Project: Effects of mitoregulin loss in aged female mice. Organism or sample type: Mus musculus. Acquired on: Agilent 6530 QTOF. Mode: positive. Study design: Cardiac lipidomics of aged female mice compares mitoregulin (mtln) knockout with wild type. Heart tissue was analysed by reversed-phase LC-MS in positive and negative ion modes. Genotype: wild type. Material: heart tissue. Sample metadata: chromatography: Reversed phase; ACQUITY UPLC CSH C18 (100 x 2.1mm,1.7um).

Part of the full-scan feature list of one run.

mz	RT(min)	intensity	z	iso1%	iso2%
402.337	3.93	2.1e3	-	-	-
547.114	3.94	3.8e3	-	-	-
729.485	3.94	3.2e3	-	-	-
380.351	3.94	2.9e3	-	-	-
942.583	3.94	2.3e3	1	53	50
554.707	3.94	1.9e3	-	-	-
504.388	3.96	1.0e4	-	-	-
575.623	3.96	4.6e3	2	41	-
766.827	3.96	4.3e3	-	-	-
597.392	3.96	3.9e3	1	51	60
546.865	3.96	2.8e3	1	41	-
471.796	3.96	2.4e3	1	47	-
541.038	3.96	2.0e3	-	-	-
576.349	3.96	2.0e3	1	56	-
385.275	3.96	1.8e3	-	-	-
485.351	3.96	1.8e3	-	-	-
881.057	3.97	2.4e3	1	58	-
460.697	3.97	1.9e3	-	-	-
729.814	3.97	1.8e3	-	-	-
405.779	3.97	1.7e3	-	-	-
308.295	3.98	1.6e4	1	22	-
575.875	3.98	3.8e3	-	-	-
587.375	3.98	3.6e3	3	78	-
460.277	3.98	3.4e3	-	-	-
132.078	3.98	2.1e3	-	-	-
643.757	3.98	2.0e3	3	119	-
488.303	3.98	1.9e3	-	-	-
554.176	3.99	3.7e3	-	-	-
554.378	3.99	2.8e3	-	-	-
375.248	3.99	2.7e3	-	-	-
555.175	3.99	2.2e3	-	-	-
512.336	3.99	2.2e3	-	-	-
371.101	3.99	1.9e3	-	-	-
556.174	3.99	1.7e3	-	-	-
351.248	3.99	1.7e3	-	-	-
256.227	4.00	1.1e4	1	19	-
553.367	4.00	6.2e3	-	-	-
767.162	4.00	5.7e3	1	17	-
476.321	4.00	5.0e3	-	-	-
254.211	4.00	3.0e3	-	-	-
